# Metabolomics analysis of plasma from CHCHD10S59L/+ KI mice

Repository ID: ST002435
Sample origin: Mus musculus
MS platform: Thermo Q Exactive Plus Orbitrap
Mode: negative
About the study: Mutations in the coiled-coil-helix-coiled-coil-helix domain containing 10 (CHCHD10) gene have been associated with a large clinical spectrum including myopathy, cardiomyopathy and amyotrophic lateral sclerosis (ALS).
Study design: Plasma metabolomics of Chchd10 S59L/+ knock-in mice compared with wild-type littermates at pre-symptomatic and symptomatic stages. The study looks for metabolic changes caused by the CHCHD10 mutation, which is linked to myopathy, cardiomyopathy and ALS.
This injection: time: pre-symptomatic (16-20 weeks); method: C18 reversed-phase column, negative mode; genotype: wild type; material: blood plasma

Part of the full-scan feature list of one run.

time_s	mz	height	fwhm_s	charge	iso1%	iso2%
820	573.331	2.1e5	1	-	-	-
820	478.294	5.5e5	2	-	-	-
820	645.248	3.4e5	3	-	-	-
820	61.987	3.0e5	3	-	-	-
820	572.245	2.5e5	2	-	-	-
820	75.007	2.4e5	6	-	-	-
820	585.271	2.1e5	2	-	-	-
820	552.299	2.0e5	1	-	-	-
820	584.278	9.7e5	4	-	-	-
821	142.928	2.9e5	1	-	-	-
821	556.333	1.2e6	7	1	30	-
821	644.243	1.2e6	3	-	-	-
821	173.925	5.5e5	23	-	-	-
821	514.605	8.3e5	4	-	-	-
822	526.284	1.2e6	6	-	-	-
822	100.932	4.6e5	2	-	-	-
822	133.923	4.5e5	2	-	-	-
822	136.891	1.2e6	4	-	-	-
822	200.858	1.1e6	2	-	-	-
822	500.298	9.5e5	4	-	-	-
822	135.894	5.5e5	1	-	-	-
822	327.164	5.6e5	3	-	-	-
822	61.987	5.5e5	1	-	-	-
823	281.144	6.6e5	2	-	-	-
823	128.949	5.4e5	3	-	-	-
823	544.296	1.4e6	5	-	-	-
823	353.201	1.1e6	12	-	-	-
823	421.227	1.1e6	11	-	-	-
824	128.697	5.8e5	3	-	-	-
825	515.598	9.2e5	4	-	-	-
825	128.448	9.1e5	14	-	-	-
825	529.306	7.8e5	4	-	-	-
825	79.954	6.5e5	2	-	-	-
826	279.128	9.1e5	6	-	-	-
827	309.175	1.1e6	10	-	-	-
827	128.697	6.2e5	6	-	-	-
827	118.926	9.8e5	9	-	-	-
827	617.211	7.3e5	2	-	-	-
828	63.111	3.9e5	2	-	-	-
828	482.257	1.2e6	5	-	-	-
